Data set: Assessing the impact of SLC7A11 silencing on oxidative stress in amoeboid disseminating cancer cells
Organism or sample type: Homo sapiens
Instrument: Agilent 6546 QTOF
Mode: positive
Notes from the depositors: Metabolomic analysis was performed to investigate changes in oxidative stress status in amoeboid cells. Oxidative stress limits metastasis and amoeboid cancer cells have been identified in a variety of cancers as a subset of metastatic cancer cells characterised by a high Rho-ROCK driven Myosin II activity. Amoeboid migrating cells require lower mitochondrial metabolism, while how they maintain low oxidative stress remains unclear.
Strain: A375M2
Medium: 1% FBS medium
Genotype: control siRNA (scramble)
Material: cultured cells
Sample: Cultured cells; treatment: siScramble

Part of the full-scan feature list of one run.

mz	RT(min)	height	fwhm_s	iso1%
219.173	19.41	7.1e3	8	-
129.069	19.41	5.7e3	9	-
227.105	19.42	1.4e4	6	-
564.335	19.42	1.3e4	13	36
413.191	19.42	9.9e3	7	-
662.301	19.42	8.4e3	8	-
435.196	19.42	6.9e3	5	-
259.131	19.42	6.8e3	7	-
589.251	19.42	6.7e3	4	-
171.116	19.42	6.7e3	5	-
508.337	19.42	4.5e3	14	-
389.393	19.44	1.2e4	8	-
535.240	19.44	9.8e3	8	37
521.205	19.44	6.3e3	5	-
736.238	19.44	6.0e3	5	-
730.284	19.44	4.6e3	7	-
415.281	19.46	2.0e4	7	32
415.207	19.46	1.1e4	8	35
419.201	19.46	8.1e3	10	37
668.252	19.46	6.6e3	6	-
885.570	19.46	6.0e3	7	-
1099.758	19.46	4.6e3	18	87
415.300	19.46	4.5e3	30	-
400.394	19.46	4.5e3	25	-
576.462	19.47	9.5e3	33	-
477.207	19.47	6.5e3	6	-
189.126	19.49	7.4e3	8	-
758.564	19.49	5.8e3	22	-
528.459	19.51	6.1e3	5	-
916.778	19.51	5.9e3	15	65
493.238	19.52	2.0e4	7	37
841.545	19.52	6.7e3	7	64
668.656	19.52	5.3e3	5	-
315.190	19.52	5.2e3	14	-
270.241	19.54	6.3e3	5	-
562.320	19.54	6.1e3	7	-
836.589	19.54	4.4e3	5	-
251.236	19.54	4.4e3	26	-
837.340	19.56	5.5e3	10	-
469.216	19.56	5.1e3	19	-
314.236	19.56	4.9e3	17	-
797.520	19.57	1.2e4	7	56
495.297	19.57	1.0e4	24	34
269.208	19.57	7.9e3	23	-
318.239	19.57	5.6e3	13	-
792.562	19.59	6.3e3	5	58
540.405	19.59	5.9e3	16	-
457.275	19.59	4.8e3	6	-
469.384	19.59	4.7e3	54	-
471.290	19.61	1.1e4	9	-
577.201	19.61	1.0e4	5	-
556.272	19.61	8.2e3	6	38
793.313	19.61	5.1e3	7	-
277.178	19.62	2.2e4	8	21
235.131	19.62	2.2e4	8	19
575.331	19.62	1.3e4	6	42
179.105	19.62	9.6e3	8	-
595.239	19.62	7.5e3	7	52
105.069	19.62	5.7e3	9	-
209.153	19.62	5.7e3	10	-
175.111	19.62	5.7e3	8	-
133.101	19.62	5.0e3	7	-
753.493	19.64	1.8e4	7	35
435.196	19.64	1.7e4	6	26
322.237	19.64	9.1e3	10	-
748.538	19.64	6.9e3	7	48
367.148	19.64	4.6e3	17	-
415.206	19.66	9.5e3	7	-
575.213	19.66	5.8e3	4	-
845.518	19.66	5.7e3	6	-
927.384	19.66	5.6e3	9	51
692.358	19.66	4.6e3	5	-
476.271	19.67	7.2e3	9	-
773.358	19.67	7.1e3	5	58
321.239	19.67	6.0e3	56	-
628.497	19.67	4.5e3	30	-
704.512	19.69	1.1e4	6	-
454.290	19.69	6.4e3	8	-
762.586	19.69	6.2e3	26	-
367.165	19.69	4.9e3	13	-
393.223	19.69	4.4e3	14	-
381.144	19.71	1.6e4	8	32
451.228	19.71	1.2e4	17	27
460.412	19.71	8.9e3	5	-
570.314	19.71	7.9e3	12	35
841.348	19.71	7.6e3	8	46
365.112	19.71	7.3e3	5	-
571.219	19.71	6.9e3	6	-
634.351	19.71	5.0e3	11	-
345.183	19.71	4.5e3	9	-
796.537	19.71	4.4e3	5	-
842.346	19.71	4.4e3	6	-
801.491	19.72	8.9e3	6	58
558.270	19.72	6.7e3	4	-
548.332	19.72	6.2e3	12	55
499.222	19.72	5.8e3	5	-
679.328	19.72	5.5e3	10	-
481.366	19.74	5.0e3	46	-
660.486	19.76	1.3e4	6	40
527.129	19.76	8.3e3	5	-
